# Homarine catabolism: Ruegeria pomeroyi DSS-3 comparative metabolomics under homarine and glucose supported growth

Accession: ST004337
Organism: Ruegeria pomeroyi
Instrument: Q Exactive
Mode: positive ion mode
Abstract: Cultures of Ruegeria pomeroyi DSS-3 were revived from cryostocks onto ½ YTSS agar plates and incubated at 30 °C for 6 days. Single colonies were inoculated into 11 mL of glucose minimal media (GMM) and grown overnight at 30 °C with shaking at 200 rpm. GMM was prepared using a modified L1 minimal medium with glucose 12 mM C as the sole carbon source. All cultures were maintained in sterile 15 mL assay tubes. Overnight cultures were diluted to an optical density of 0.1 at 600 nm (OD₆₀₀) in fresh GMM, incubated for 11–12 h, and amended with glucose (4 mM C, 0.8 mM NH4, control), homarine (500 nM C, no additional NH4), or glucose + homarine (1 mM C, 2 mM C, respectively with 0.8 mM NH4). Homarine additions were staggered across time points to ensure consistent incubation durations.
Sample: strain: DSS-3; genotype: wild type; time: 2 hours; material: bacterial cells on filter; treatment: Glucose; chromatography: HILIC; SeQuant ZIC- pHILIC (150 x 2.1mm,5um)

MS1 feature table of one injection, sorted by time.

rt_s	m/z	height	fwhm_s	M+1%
119	185.1173	5.8e4	13	-
119	163.1230	5.3e4	11	-
119	125.0963	5.1e4	11	-
119	298.1568	3.7e4	9	-
119	85.0654	2.7e4	18	-
119	121.1014	2.5e4	14	-
119	220.1543	2.2e4	8	-
119	277.1284	2.1e4	16	-
119	211.1693	2.0e4	10	-
119	189.1486	2.0e4	14	-
120	296.1703	2.2e5	16	12
120	192.1595	1.1e5	9	-
120	105.0450	5.1e4	6	-
120	134.0635	4.0e4	7	-
120	248.1856	3.1e4	11	-
120	263.1126	2.4e4	5	-
120	152.0947	2.1e4	6	-
120	438.3792	1.6e4	6	-
121	256.1755	1.5e5	8	-
121	174.1489	4.7e4	11	-
121	344.1916	3.7e4	11	-
121	150.0854	2.5e4	10	-
121	306.1810	2.1e4	17	-
121	89.1079	1.7e4	15	-
122	151.0915	1.9e5	10	8
122	198.1489	6.5e4	41	-
122	130.0653	4.2e4	13	-
122	194.0809	4.1e4	11	-
122	85.0514	1.7e4	10	-
123	216.1595	4.6e4	9	-
123	226.1284	4.5e4	6	-
123	229.1911	3.4e4	14	-
123	95.0496	2.5e4	23	-
123	338.1445	2.2e4	11	-
123	211.0963	2.1e4	5	-
123	493.3277	1.9e4	14	-
123	213.1232	1.6e4	6	-
124	186.1489	8.2e4	12	-
124	199.0402	4.3e4	6	-
124	244.2271	3.1e4	26	-
124	111.0444	2.9e4	8	-
124	396.1863	2.5e4	9	-
124	117.0913	2.4e4	5	-
124	143.0815	2.1e4	7	-
124	275.1753	1.9e4	14	-
124	150.0267	1.8e4	12	-
124	259.1475	1.7e4	12	-
124	191.1280	1.7e4	8	-
125	135.1016	7.0e4	6	-
125	238.1648	4.4e4	10	-
125	290.1597	4.2e4	13	-
125	157.0834	3.3e4	5	-
125	269.0997	2.9e4	12	-
125	292.1754	2.7e4	10	-
125	133.0635	2.7e4	39	-
125	165.1468	2.7e4	14	-
125	484.3479	1.8e4	7	-
125	304.2843	1.7e4	5	-
126	273.1890	1.3e5	22	-
126	152.1282	6.6e4	7	-
126	105.0450	4.9e4	5	-
126	182.1904	3.8e4	22	-
126	148.0609	2.8e4	8	-
126	164.1364	2.5e4	27	-
126	224.1645	2.2e4	17	-
126	141.0470	1.9e4	15	-
127	370.1708	2.3e5	8	20
127	240.0866	5.8e4	8	-
127	164.0838	4.8e4	8	-
127	335.1334	3.9e4	7	-
127	396.3948	2.7e4	19	-
127	165.1123	2.6e4	4	-
127	371.3268	2.1e4	14	-
127	164.0668	2.0e4	5	-
127	186.2217	1.7e4	10	-
128	312.2015	2.1e5	16	14
128	89.0603	1.6e5	7	-
128	240.1805	1.1e5	6	-
128	155.1179	8.7e4	8	-
128	174.1125	8.1e4	7	-
128	124.0759	7.1e4	12	-
128	382.1709	5.6e4	10	-
128	96.0813	5.0e4	15	-
128	107.0706	4.3e4	13	-
128	232.1543	4.0e4	11	-
128	381.1883	3.0e4	15	-
128	375.1264	2.3e4	4	-
128	213.1472	2.0e4	9	-
128	121.0762	1.8e4	6	-
129	73.0767	1.9e5	4	-
129	112.0872	1.4e5	4	-
129	97.0765	1.3e5	13	-
129	140.0819	8.4e4	5	-
129	154.0975	6.0e4	3	-
129	176.1282	4.6e4	8	-
129	152.1071	4.4e4	32	-
129	169.0860	3.4e4	15	-
129	211.1077	2.2e4	5	-
129	334.3105	1.8e4	8	-
129	168.0767	1.8e4	8	-
